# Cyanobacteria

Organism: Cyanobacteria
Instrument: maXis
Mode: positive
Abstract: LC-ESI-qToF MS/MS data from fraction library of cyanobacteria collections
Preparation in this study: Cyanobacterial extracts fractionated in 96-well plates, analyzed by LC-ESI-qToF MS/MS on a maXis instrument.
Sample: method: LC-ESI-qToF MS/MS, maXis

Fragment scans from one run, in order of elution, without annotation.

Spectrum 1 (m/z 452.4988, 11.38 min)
- {158.9616, 0.339}
- {200.9527, 0.347}
- {240.2667, 0.364}
- {248.9732, 0.339}
- {256.2551, 0.339}
- {261.0244, 0.322}
- {277.7081, 0.322}
- {313.9999, 0.430}
- {413.2647, 0.620}
- {449.3619, 1.000}
- {450.2089, 0.356}
- {450.3610, 0.852}
- {450.5000, 0.546}
- {450.7708, 0.496}

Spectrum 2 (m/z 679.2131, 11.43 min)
- {188.0538, 0.330}
- {241.0794, 0.288}
- {360.2926, 0.085}
- {605.2982, 0.291}
- {606.3010, 0.188}
- {607.2928, 0.214}
- {641.2766, 0.291}
- {642.2755, 0.193}
- {643.2665, 0.291}
- {644.2700, 0.130}
- {646.2697, 0.104}
- {675.4528, 0.099}
- {677.2483, 1.000}
- {677.4428, 0.148}

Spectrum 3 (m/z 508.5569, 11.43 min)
- {158.9610, 0.680}
- {190.9032, 0.654}
- {209.1285, 0.808}
- {254.2853, 0.551}
- {272.7834, 0.616}
- {279.9867, 0.616}
- {296.3412, 0.551}
- {325.1383, 0.705}
- {407.2785, 0.628}
- {463.3389, 0.577}
- {467.3327, 0.628}
- {469.3390, 0.718}
- {505.4966, 0.910}
- {506.4636, 1.000}

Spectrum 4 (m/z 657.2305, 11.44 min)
- {129.0586, 0.053}
- {134.0961, 0.086}
- {173.0289, 0.136}
- {188.0530, 1.000}
- {189.0551, 0.134}
- {190.0534, 0.065}
- {203.0910, 0.062}
- {219.0995, 0.072}
- {226.9494, 0.100}
- {277.2175, 0.070}
- {390.2487, 0.066}
- {468.2252, 0.058}
- {655.2671, 0.456}
- {655.4054, 0.062}

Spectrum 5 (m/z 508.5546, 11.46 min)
- {121.1014, 0.285}
- {177.1009, 0.298}
- {226.9506, 1.000}
- {256.2963, 0.298}
- {268.3010, 0.325}
- {284.3221, 0.305}
- {308.8172, 0.344}
- {363.8061, 0.344}
- {389.4107, 0.278}
- {440.2160, 0.437}
- {466.5048, 0.318}
- {467.3209, 0.305}
- {470.3688, 0.325}
- {506.5701, 0.278}

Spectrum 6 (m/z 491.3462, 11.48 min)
- {135.0597, 0.516}
- {216.9252, 0.495}
- {242.2780, 0.505}
- {271.8993, 0.505}
- {295.2520, 0.527}
- {305.1488, 0.571}
- {336.8110, 0.516}
- {392.2990, 0.516}
- {465.6628, 0.626}
- {467.1285, 0.538}
- {488.4110, 0.582}
- {488.8197, 1.000}
- {489.2988, 0.989}
- {489.5022, 0.659}

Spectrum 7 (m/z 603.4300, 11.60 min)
- {158.9629, 0.433}
- {226.9510, 0.390}
- {242.1663, 0.228}
- {291.1942, 0.567}
- {294.9448, 0.252}
- {312.2833, 0.286}
- {362.9257, 0.438}
- {430.9112, 0.257}
- {498.9131, 0.357}
- {535.2595, 0.271}
- {537.4521, 0.381}
- {596.4303, 0.233}
- {601.4409, 1.000}
- {601.4773, 0.500}

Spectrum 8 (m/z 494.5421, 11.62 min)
- {137.0911, 0.117}
- {158.9624, 0.290}
- {176.0773, 0.152}
- {226.9505, 1.000}
- {239.1337, 0.155}
- {268.0988, 0.126}
- {270.3114, 0.208}
- {283.3262, 0.117}
- {353.1418, 0.117}
- {362.9247, 0.424}
- {365.2804, 0.124}
- {447.4194, 0.122}
- {457.3374, 0.253}
- {492.5466, 0.148}

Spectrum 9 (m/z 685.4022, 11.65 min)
- {175.0278, 0.920}
- {226.9464, 0.968}
- {276.9305, 0.730}
- {301.7130, 0.841}
- {341.1901, 0.857}
- {417.2876, 0.794}
- {459.0464, 0.809}
- {509.2747, 0.889}
- {549.4603, 0.730}
- {616.3961, 0.825}
- {642.4754, 0.714}
- {643.5504, 0.762}
- {681.5289, 1.000}
- {682.5455, 0.778}

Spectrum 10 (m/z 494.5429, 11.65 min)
- {109.1027, 0.137}
- {158.9655, 0.272}
- {185.8953, 0.117}
- {226.9529, 1.000}
- {242.2851, 0.209}
- {270.0743, 0.135}
- {273.2958, 0.140}
- {282.2787, 0.125}
- {300.1799, 0.148}
- {445.2793, 0.120}
- {451.0052, 0.120}
- {491.3612, 0.321}
- {492.1952, 0.140}
- {492.3750, 0.196}

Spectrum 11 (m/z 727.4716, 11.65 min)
- {241.0797, 0.047}
- {270.9977, 0.040}
- {685.4346, 1.000}
- {686.4361, 0.389}
- {687.4395, 0.131}
- {725.3271, 0.088}
- {725.5062, 0.045}

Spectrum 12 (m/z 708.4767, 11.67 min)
- {158.9594, 0.117}
- {226.9523, 0.088}
- {439.2028, 0.247}
- {495.2644, 1.000}
- {496.2653, 0.321}
- {497.2812, 0.165}
- {551.3294, 0.345}
- {551.4831, 0.106}
- {552.3258, 0.176}
- {608.3962, 0.108}
- {663.4516, 0.838}
- {664.4559, 0.349}
- {666.4488, 0.099}
- {705.2648, 0.103}

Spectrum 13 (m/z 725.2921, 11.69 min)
- {685.4357, 1.000}
- {686.4379, 0.447}
- {687.4420, 0.109}

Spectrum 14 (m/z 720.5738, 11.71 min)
- {158.9633, 0.073}
- {226.9519, 0.120}
- {242.2371, 0.058}
- {263.1426, 0.064}
- {363.9316, 0.056}
- {381.2106, 0.059}
- {392.2597, 0.061}
- {447.9013, 0.083}
- {495.2513, 0.073}
- {515.8967, 0.087}
- {560.4648, 0.062}
- {566.9576, 0.060}
- {685.4349, 1.000}
- {718.8136, 0.140}

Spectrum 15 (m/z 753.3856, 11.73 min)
- {188.0584, 0.104}
- {226.9523, 0.234}
- {362.9243, 0.135}
- {377.2360, 0.087}
- {568.2838, 0.108}
- {682.3853, 0.087}
- {685.4410, 1.000}
- {686.4449, 0.303}
- {687.4470, 0.172}
- {709.3796, 0.164}
- {710.3766, 0.090}
- {711.3769, 0.111}
- {712.3763, 0.157}
- {750.6617, 0.087}

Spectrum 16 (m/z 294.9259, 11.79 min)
- {46.0083, 0.093}
- {90.9757, 0.100}
- {156.9810, 0.091}
- {158.8268, 0.088}
- {158.9643, 1.000}
- {159.9726, 0.111}
- {161.1681, 0.084}
- {182.8952, 0.100}
- {226.9518, 0.780}
- {228.9461, 0.095}
- {264.1377, 0.104}
- {293.1767, 0.068}
- {293.2357, 0.082}

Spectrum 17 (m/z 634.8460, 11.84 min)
- {158.9637, 0.292}
- {226.9518, 1.000}
- {227.9534, 0.128}
- {294.9427, 0.123}
- {310.1872, 0.121}
- {362.9286, 0.932}
- {430.9157, 0.728}
- {431.9097, 0.107}
- {498.8996, 0.298}
- {498.9667, 0.094}
- {566.8932, 0.098}
- {631.4303, 0.105}
- {632.4489, 0.096}
- {632.5035, 0.119}

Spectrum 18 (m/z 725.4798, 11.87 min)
- {685.4345, 1.000}
- {686.4377, 0.529}
- {687.4398, 0.111}

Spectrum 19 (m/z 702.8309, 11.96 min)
- {158.9633, 0.333}
- {226.9535, 1.000}
- {294.9367, 0.172}
- {305.2540, 0.114}
- {318.8208, 0.101}
- {362.9265, 0.402}
- {430.9173, 0.659}
- {431.9156, 0.163}
- {495.2762, 0.136}
- {498.9001, 0.096}
- {566.8828, 0.170}
- {662.4328, 0.118}
- {699.4868, 0.199}
- {700.4308, 0.116}

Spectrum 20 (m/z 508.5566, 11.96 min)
- {111.0472, 0.731}
- {158.9654, 0.651}
- {191.1784, 0.635}
- {234.9426, 0.746}
- {254.2855, 0.635}
- {256.2600, 1.000}
- {257.3000, 0.778}
- {285.1493, 0.683}
- {374.8720, 0.651}
- {467.1601, 0.651}
- {470.3359, 0.698}
- {471.3724, 0.731}
- {483.5363, 0.667}
- {506.4476, 0.698}

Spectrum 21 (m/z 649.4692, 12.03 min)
- {198.0476, 0.144}
- {226.9539, 0.271}
- {242.9199, 0.141}
- {268.1196, 0.147}
- {282.3088, 0.144}
- {320.8748, 0.144}
- {390.2439, 0.194}
- {391.2487, 0.194}
- {407.2733, 0.194}
- {496.5471, 0.172}
- {507.3635, 0.158}
- {519.3679, 1.000}
- {647.4342, 0.454}
- {647.5189, 0.169}

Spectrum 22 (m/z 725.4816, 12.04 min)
- {216.9244, 0.047}
- {226.9538, 0.071}
- {228.9471, 0.057}
- {289.0446, 0.046}
- {396.3496, 0.045}
- {608.8857, 0.047}
- {685.4338, 1.000}
- {686.3647, 0.059}
- {686.4397, 0.670}
- {687.4356, 0.126}
- {688.4411, 0.057}
- {721.4892, 0.053}
- {722.6090, 0.117}
- {723.6075, 0.050}

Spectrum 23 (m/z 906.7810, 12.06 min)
- {158.9653, 0.166}
- {226.9550, 1.000}
- {227.9552, 0.137}
- {232.9102, 0.099}
- {362.9288, 0.244}
- {430.9147, 0.122}
- {498.9043, 0.187}
- {566.8881, 0.166}
- {634.8778, 0.173}
- {702.8633, 0.168}
- {770.8503, 0.274}
- {838.8323, 0.114}
- {886.5555, 0.118}
- {903.5977, 0.179}

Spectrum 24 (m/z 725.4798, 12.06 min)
- {112.9814, 0.047}
- {226.9587, 0.060}
- {252.8742, 0.050}
- {430.9216, 0.043}
- {685.4383, 1.000}
- {686.4420, 0.501}
- {687.4497, 0.155}
- {688.4452, 0.041}
- {722.5014, 0.048}

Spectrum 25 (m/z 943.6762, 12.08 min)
- {158.9678, 0.371}
- {226.9537, 1.000}
- {228.9568, 0.497}
- {362.9277, 0.503}
- {469.2806, 0.321}
- {498.8975, 0.352}
- {583.8475, 0.314}
- {738.5470, 0.384}
- {745.4744, 0.358}
- {770.8541, 0.365}
- {831.5947, 0.730}
- {832.5939, 0.522}
- {941.6183, 0.440}
- {941.7235, 0.365}

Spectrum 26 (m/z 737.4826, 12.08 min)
- {134.0958, 0.215}
- {158.9656, 0.212}
- {173.0308, 0.191}
- {188.0557, 0.448}
- {220.1350, 0.222}
- {226.9543, 0.410}
- {245.0969, 0.181}
- {362.9326, 0.281}
- {423.9480, 0.191}
- {430.9180, 1.000}
- {431.9260, 0.295}
- {469.2729, 0.219}
- {509.3150, 0.333}
- {735.4847, 0.344}

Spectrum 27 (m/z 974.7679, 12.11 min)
- {158.9644, 0.202}
- {161.1269, 0.099}
- {226.9502, 1.000}
- {227.9512, 0.163}
- {294.9383, 0.134}
- {354.8360, 0.099}
- {362.9232, 0.375}
- {430.9039, 0.385}
- {498.9062, 0.210}
- {499.9144, 0.099}
- {702.8494, 0.192}
- {703.8743, 0.146}
- {770.8559, 0.122}
- {838.8395, 0.095}

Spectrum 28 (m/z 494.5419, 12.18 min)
- {158.9610, 0.514}
- {226.9516, 1.000}
- {242.2834, 0.199}
- {243.2789, 0.183}
- {261.1638, 0.224}
- {271.3201, 0.183}
- {289.7849, 0.199}
- {326.3336, 0.191}
- {362.9193, 0.378}
- {372.2058, 0.183}
- {403.6985, 0.183}
- {454.4015, 0.199}
- {468.3939, 0.199}
- {491.3899, 0.237}

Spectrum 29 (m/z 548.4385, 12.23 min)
- {105.0745, 0.287}
- {250.2171, 0.287}
- {256.2730, 0.268}
- {270.2428, 1.000}
- {270.3205, 0.261}
- {271.0671, 0.280}
- {298.2719, 0.765}
- {326.3061, 0.746}
- {327.3134, 0.325}
- {364.3883, 0.312}
- {380.4580, 0.268}
- {517.3660, 0.261}
- {545.4564, 0.344}
- {546.3718, 0.822}

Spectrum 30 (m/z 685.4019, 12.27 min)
- {212.1410, 0.387}
- {226.9530, 1.000}
- {237.1019, 0.395}
- {320.3622, 0.395}
- {362.9279, 0.411}
- {407.2662, 0.419}
- {414.3151, 0.436}
- {430.9143, 0.452}
- {461.2178, 0.411}
- {499.9066, 0.387}
- {619.4324, 0.460}
- {621.3608, 0.395}
- {643.9428, 0.452}
- {682.4445, 0.387}
